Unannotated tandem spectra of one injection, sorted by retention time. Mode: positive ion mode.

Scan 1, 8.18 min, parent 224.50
```
* 149.0245 -> 100
* 205.1582 -> 70
* 203.0569 -> 68
* 220.1823 -> 50
* 177.0560 -> 46
* 159.0654 -> 45
* 165.0545 -> 42
* 217.1089 -> 38
* 214.0940 -> 37
* 91.0561 -> 31
* 173.0842 -> 28
* 213.1529 -> 27
* 210.1123 -> 26
* 177.1287 -> 25
```

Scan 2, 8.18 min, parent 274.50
```
* 149.0219 -> 100
* 258.1094 -> 17
* 104.1059 -> 11
* 150.0248 -> 11
* 205.0868 -> 7
* 124.9981 -> 5
* 121.0277 -> 4
* 221.0174 -> 4
* 86.0935 -> 3
```

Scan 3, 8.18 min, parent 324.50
```
* 311.2112 -> 100
* 301.1411 -> 95
* 302.1395 -> 89
* 133.0896 -> 87
* 317.1190 -> 69
* 153.0242 -> 67
* 307.0827 -> 64
* 302.1954 -> 60
* 303.1324 -> 58
* 194.0686 -> 51
* 115.0741 -> 51
* 321.1337 -> 48
* 177.0441 -> 42
* 291.1795 -> 41
```

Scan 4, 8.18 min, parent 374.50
```
* 355.0732 -> 100
* 149.0223 -> 84
* 355.2328 -> 69
* 167.0345 -> 44
* 371.2278 -> 38
* 351.1858 -> 32
* 355.1274 -> 30
* 266.9933 -> 29
* 89.0588 -> 29
* 356.0803 -> 29
* 196.0918 -> 28
* 351.9403 -> 28
* 177.1060 -> 28
* 371.0910 -> 27
```

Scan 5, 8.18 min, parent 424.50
```
* 412.2059 -> 100
* 407.1740 -> 85
* 409.1866 -> 82
* 410.1236 -> 56
* 413.2264 -> 50
* 415.2585 -> 50
* 341.0158 -> 36
* 416.2420 -> 35
* 411.2244 -> 33
* 408.1721 -> 31
* 207.0303 -> 30
* 421.1573 -> 29
* 411.1344 -> 29
* 255.0674 -> 28
```

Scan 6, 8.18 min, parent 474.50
```
* 445.1218 -> 100
* 429.0919 -> 98
* 467.2158 -> 60
* 341.0191 -> 58
* 446.1255 -> 50
* 463.2524 -> 45
* 430.0894 -> 37
* 369.1222 -> 37
* 447.1185 -> 36
* 459.2802 -> 31
* 465.1815 -> 30
* 453.2211 -> 29
* 221.0885 -> 27
* 431.0856 -> 27
```

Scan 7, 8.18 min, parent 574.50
```
* 555.2402 -> 100
* 569.2132 -> 61
* 560.3378 -> 48
* 553.2557 -> 44
* 572.2711 -> 41
* 551.2988 -> 33
* 565.2838 -> 31
* 571.2639 -> 30
* 543.3021 -> 28
* 288.2052 -> 27
* 556.2573 -> 25
* 517.2722 -> 20
* 551.2265 -> 19
* 251.0939 -> 19
```

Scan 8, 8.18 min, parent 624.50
```
* 604.3528 -> 100
* 605.3134 -> 89
* 609.3108 -> 78
* 610.1830 -> 60
* 587.3273 -> 58
* 355.0721 -> 41
* 611.1857 -> 35
* 588.3345 -> 28
* 610.3149 -> 27
* 606.3312 -> 24
* 612.1811 -> 22
* 221.0865 -> 16
* 357.0746 -> 13
* 613.1902 -> 13
```

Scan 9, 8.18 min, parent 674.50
```
* 659.3289 -> 100
* 668.3434 -> 99
* 668.8468 -> 82
* 669.3452 -> 51
* 430.0902 -> 49
* 660.3047 -> 49
* 429.0896 -> 49
* 627.2901 -> 48
* 652.2852 -> 39
* 670.3257 -> 38
* 669.2984 -> 36
* 653.3455 -> 34
* 663.3257 -> 30
* 670.6659 -> 30
```

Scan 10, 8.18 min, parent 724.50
```
* 702.3593 -> 100
* 702.6898 -> 82
* 703.0295 -> 47
* 716.0365 -> 28
* 717.3581 -> 22
* 716.3667 -> 22
* 703.3625 -> 21
* 710.3575 -> 19
* 716.7071 -> 19
* 717.0402 -> 18
* 709.6840 -> 18
* 710.0193 -> 17
* 715.3523 -> 17
* 704.7008 -> 14
```

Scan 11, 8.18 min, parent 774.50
```
* 758.2264 -> 100
* 756.3448 -> 88
* 759.2297 -> 87
* 758.7063 -> 87
* 760.6230 -> 75
* 717.3422 -> 65
* 771.3842 -> 60
* 771.8580 -> 58
* 757.0451 -> 57
* 751.4010 -> 52
* 755.3732 -> 50
* 762.3689 -> 50
* 764.0504 -> 45
* 760.2102 -> 45
```

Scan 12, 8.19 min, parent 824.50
```
* 717.3465 -> 100
* 588.3103 -> 55
* 718.3535 -> 42
* 517.2724 -> 39
* 458.1919 -> 34
* 816.8738 -> 29
* 288.2027 -> 28
* 803.3511 -> 25
* 786.8740 -> 25
* 674.2610 -> 22
* 817.3857 -> 19
* 375.1515 -> 18
* 804.3171 -> 17
* 807.8536 -> 16
```

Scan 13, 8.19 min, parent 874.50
```
* 853.8677 -> 100
* 870.4079 -> 84
* 854.3682 -> 78
* 870.9075 -> 63
* 854.8742 -> 51
* 864.8543 -> 33
* 871.4094 -> 32
* 855.3759 -> 26
* 865.3669 -> 26
* 856.8758 -> 23
* 857.8709 -> 20
* 872.8375 -> 18
* 855.8854 -> 16
* 857.3859 -> 14
```

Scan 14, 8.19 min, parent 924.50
```
* 921.4402 -> 100
* 920.9312 -> 87
* 921.9327 -> 47
* 908.2602 -> 20
* 922.4517 -> 20
* 912.4565 -> 18
* 904.4200 -> 13
* 913.8660 -> 12
* 717.3567 -> 11
* 917.1047 -> 11
* 916.9404 -> 11
* 920.3643 -> 10
* 906.5139 -> 10
* 911.9625 -> 10
```

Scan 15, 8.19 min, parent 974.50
```
* 962.4766 -> 100
* 951.4335 -> 85
* 963.4633 -> 72
* 951.9286 -> 64
* 964.7988 -> 58
* 960.4387 -> 56
* 974.5012 -> 54
* 969.8871 -> 52
* 971.9838 -> 48
* 970.9040 -> 48
* 962.9818 -> 48
* 959.8272 -> 46
* 963.9814 -> 46
* 972.5168 -> 46
```

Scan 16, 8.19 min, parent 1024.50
```
* 1012.5155 -> 100
* 1012.0320 -> 69
* 1005.4689 -> 58
* 1002.0255 -> 36
* 1013.5078 -> 35
* 1005.9926 -> 35
* 1005.2263 -> 35
* 1022.9592 -> 33
* 1022.5329 -> 33
* 1008.9465 -> 33
* 1017.9919 -> 30
* 1003.8740 -> 29
* 1002.5076 -> 29
* 1004.4574 -> 29
```

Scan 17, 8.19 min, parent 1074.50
```
* 1062.5427 -> 100
* 1063.5156 -> 61
* 1052.5245 -> 58
* 1053.0354 -> 46
* 1055.0010 -> 31
* 1051.9972 -> 29
* 1067.4967 -> 28
* 1065.8267 -> 26
* 1050.8412 -> 26
* 1054.0354 -> 24
* 1051.0642 -> 24
* 1064.5164 -> 23
* 1053.5436 -> 23
* 1063.0024 -> 22
```

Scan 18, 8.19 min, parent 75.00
```
* 59.0501 -> 100
* 72.0825 -> 13
* 60.0448 -> 13
* 53.0021 -> 12
* 69.0440 -> 11
* 61.0375 -> 10
* 65.0380 -> 6
* 55.0534 -> 6
* 70.0643 -> 5
* 58.0650 -> 4
```

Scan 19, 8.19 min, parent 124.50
```
* 118.0850 -> 100
* 58.0644 -> 69
* 59.0708 -> 20
* 59.0476 -> 16
* 65.0364 -> 12
* 119.0872 -> 11
* 121.0268 -> 11
* 86.0944 -> 11
* 70.0643 -> 7
* 116.0618 -> 6
* 108.0787 -> 6
* 91.0532 -> 6
* 97.0968 -> 6
* 72.0791 -> 5
```

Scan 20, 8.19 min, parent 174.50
```
* 86.0972 -> 100
* 149.0223 -> 61
* 132.1021 -> 53
* 91.0543 -> 48
* 146.0599 -> 48
* 128.1064 -> 47
* 162.1142 -> 46
* 84.0825 -> 40
* 135.0460 -> 32
* 130.0860 -> 30
* 128.0503 -> 29
* 156.0984 -> 28
* 143.1148 -> 28
* 70.0657 -> 24
```

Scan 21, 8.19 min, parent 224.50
```
* 149.0246 -> 100
* 205.1604 -> 56
* 159.0665 -> 48
* 203.0545 -> 48
* 165.0534 -> 48
* 219.1806 -> 42
* 93.0713 -> 32
* 206.1640 -> 31
* 161.0969 -> 31
* 121.0312 -> 30
* 177.0556 -> 29
* 91.0553 -> 26
* 145.1031 -> 25
* 220.1839 -> 23
```

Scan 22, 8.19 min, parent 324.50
```
* 311.2052 -> 100
* 302.1297 -> 89
* 305.1586 -> 79
* 98.9818 -> 76
* 301.1312 -> 73
* 133.0871 -> 69
* 249.0666 -> 61
* 112.8943 -> 53
* 159.0255 -> 47
* 141.0177 -> 46
* 321.1318 -> 46
* 89.0581 -> 46
* 197.9256 -> 46
* 312.1750 -> 45
```

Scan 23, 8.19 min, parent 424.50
```
* 409.1883 -> 100
* 412.2165 -> 89
* 410.1233 -> 84
* 407.1745 -> 80
* 421.1561 -> 66
* 255.0658 -> 66
* 413.2228 -> 65
* 415.2650 -> 59
* 295.1061 -> 51
* 207.0360 -> 51
* 133.0867 -> 45
* 345.0378 -> 40
* 405.1709 -> 40
* 184.0752 -> 32
```

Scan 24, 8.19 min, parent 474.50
```
* 445.1220 -> 100
* 341.0186 -> 99
* 429.0892 -> 82
* 446.1202 -> 53
* 467.2227 -> 48
* 147.0660 -> 46
* 460.2694 -> 42
* 453.2120 -> 40
* 430.0948 -> 39
* 342.0182 -> 39
* 463.2581 -> 36
* 221.0831 -> 36
* 369.1284 -> 35
* 447.1238 -> 32
```

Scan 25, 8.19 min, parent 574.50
```
* 555.2423 -> 100
* 560.3290 -> 72
* 569.2175 -> 54
* 565.2827 -> 49
* 543.3010 -> 45
* 572.2683 -> 38
* 551.2786 -> 37
* 561.2341 -> 30
* 517.2750 -> 29
* 553.2377 -> 27
* 568.2349 -> 27
* 557.1923 -> 26
* 550.2852 -> 26
* 288.2018 -> 25
```

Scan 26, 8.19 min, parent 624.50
```
* 604.3535 -> 100
* 605.3323 -> 79
* 610.1827 -> 61
* 609.3075 -> 49
* 587.3295 -> 45
* 611.1907 -> 43
* 612.1791 -> 31
* 606.3173 -> 31
* 355.0692 -> 28
* 588.3238 -> 20
* 618.3376 -> 11
* 622.3688 -> 11
* 221.0850 -> 10
* 613.1843 -> 10
```

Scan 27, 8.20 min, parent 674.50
```
* 668.3427 -> 100
* 659.3352 -> 67
* 668.8408 -> 58
* 669.3505 -> 52
* 653.3260 -> 51
* 662.3220 -> 39
* 661.8245 -> 32
* 657.3338 -> 32
* 660.3257 -> 31
* 429.0887 -> 27
* 666.2709 -> 25
* 655.2677 -> 23
* 664.3576 -> 22
* 656.2890 -> 20
```

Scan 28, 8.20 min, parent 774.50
```
* 758.2274 -> 100
* 759.4000 -> 69
* 756.3698 -> 63
* 588.3138 -> 40
* 764.3558 -> 39
* 759.4700 -> 38
* 751.3596 -> 32
* 770.3445 -> 31
* 759.2292 -> 31
* 768.3919 -> 29
* 761.3682 -> 29
* 758.7151 -> 29
* 761.2278 -> 29
* 752.3314 -> 29
```

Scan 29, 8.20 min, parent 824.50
```
* 717.3474 -> 100
* 588.2979 -> 59
* 517.2755 -> 52
* 288.2004 -> 50
* 718.3567 -> 46
* 816.8729 -> 44
* 816.4088 -> 41
* 819.4037 -> 35
* 803.3376 -> 33
* 802.3784 -> 31
* 674.2601 -> 26
* 589.3099 -> 26
* 817.3890 -> 25
* 808.3696 -> 21
```

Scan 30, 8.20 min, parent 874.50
```
* 853.8694 -> 100
* 854.3665 -> 82
* 870.4132 -> 80
* 854.8671 -> 59
* 870.9069 -> 51
* 871.4183 -> 31
* 864.8634 -> 28
* 855.3780 -> 22
* 856.8743 -> 18
* 872.8505 -> 17
* 865.3750 -> 14
* 871.9248 -> 13
* 866.8935 -> 11
* 865.8777 -> 10
```

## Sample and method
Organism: Homo sapiens
Acquired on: TripleTOF 5600+
Sample: method: SWATH positive mode; clinical group: NASH without carcinoma; material: serum
Data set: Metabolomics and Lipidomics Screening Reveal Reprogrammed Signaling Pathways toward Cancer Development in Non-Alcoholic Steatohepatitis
